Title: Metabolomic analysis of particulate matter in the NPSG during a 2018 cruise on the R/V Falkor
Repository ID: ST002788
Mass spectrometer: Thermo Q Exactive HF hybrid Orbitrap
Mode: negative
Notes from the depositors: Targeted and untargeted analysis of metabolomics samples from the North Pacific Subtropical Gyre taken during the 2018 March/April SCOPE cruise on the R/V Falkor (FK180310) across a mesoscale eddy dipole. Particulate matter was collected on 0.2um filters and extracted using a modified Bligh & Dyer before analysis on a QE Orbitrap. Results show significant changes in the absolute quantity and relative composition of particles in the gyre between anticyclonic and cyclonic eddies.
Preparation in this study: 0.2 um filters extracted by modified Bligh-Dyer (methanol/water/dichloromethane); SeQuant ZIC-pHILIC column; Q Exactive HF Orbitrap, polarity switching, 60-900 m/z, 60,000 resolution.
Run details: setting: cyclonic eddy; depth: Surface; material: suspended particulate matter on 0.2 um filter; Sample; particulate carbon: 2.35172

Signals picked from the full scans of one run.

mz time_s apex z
108.056 1106 1.3e5 -
135.030 1106 1.3e5 -
108.039 1106 1.2e5 -
191.057 1106 1.1e5 -
76.987 1106 1.1e5 -
184.062 1106 1.1e5 -
76.003 1106 9.7e4 -
228.089 1106 9.7e4 -
102.988 1107 3.5e5 -
96.911 1107 1.8e5 -
166.054 1107 1.1e5 -
215.092 1108 1.7e5 -
107.037 1108 1.2e5 -
83.049 1108 1.0e5 -
94.963 1108 1.0e5 -
214.933 1108 8.9e4 -
61.009 1109 1.6e5 -
158.007 1109 1.3e5 -
84.019 1110 1.3e5 -
83.993 1110 9.7e4 -
60.869 1112 4.4e5 -
137.035 1112 2.5e5 -
140.046 1112 1.6e5 -
137.046 1112 9.9e4 -
98.035 1112 9.4e4 -
188.954 1113 1.1e5 -
60.016 1114 1.1e5 -
227.348 1115 1.6e5 -
103.039 1115 1.3e5 -
112.039 1115 1.0e5 -
346.872 1116 1.7e5 -
256.947 1116 1.1e5 -
94.029 1117 1.1e5 -
142.962 1118 7.7e4 -
61.017 1119 6.3e5 -
61.027 1119 3.2e5 -
173.082 1119 1.9e5 -
60.979 1119 1.2e5 -
178.062 1119 1.0e5 -
102.988 1120 3.6e5 -
113.023 1120 1.1e5 -
67.029 1121 1.9e5 -
60.974 1121 1.8e5 -
135.055 1121 1.5e5 -
191.057 1121 1.3e5 -
61.004 1121 1.3e5 -
179.057 1121 1.2e5 -
228.089 1121 1.2e5 -
160.062 1121 1.1e5 -
83.993 1121 1.0e5 -
135.067 1121 9.8e4 -
191.093 1121 7.6e4 -
87.019 1122 9.3e4 -
272.924 1122 9.2e4 -
60.869 1123 6.2e5 -
149.962 1123 1.3e5 -
165.077 1123 1.2e5 -
203.093 1123 1.1e5 -
66.009 1124 6.6e5 -
138.030 1124 1.8e5 -
123.019 1124 1.6e5 -
127.050 1124 1.4e5 -
84.019 1124 1.3e5 -
96.976 1124 9.2e4 -
158.046 1124 7.2e4 -
97.065 1125 1.1e5 -
128.034 1126 1.1e5 -
72.992 1126 1.1e5 -
60.869 1127 5.8e5 -
60.957 1127 2.0e5 -
61.006 1127 1.2e5 -
116.019 1127 7.7e4 -
133.051 1128 3.8e5 -
227.348 1128 1.5e5 -
116.933 1128 1.3e5 -
150.959 1128 1.2e5 -
183.067 1128 8.4e4 -
272.924 1129 9.6e4 -
243.124 1129 9.0e4 -
246.930 1129 8.0e4 -
147.029 1130 1.1e5 -
192.972 1130 1.1e5 -
166.054 1131 1.1e5 -
184.938 1131 7.9e4 -
61.027 1132 2.3e5 -
184.007 1132 1.4e5 -
114.985 1132 9.0e4 -
142.962 1133 1.2e5 -
60.957 1134 2.9e5 -
61.009 1134 1.7e5 -
157.086 1134 8.3e4 -
60.870 1135 5.5e5 -
87.044 1135 2.5e5 -
188.954 1135 1.3e5 -
95.979 1135 1.0e5 -
101.023 1137 2.3e5 -
84.008 1137 2.0e5 -
61.009 1137 1.7e5 -
112.985 1137 1.0e5 -
198.956 1138 1.2e5 -
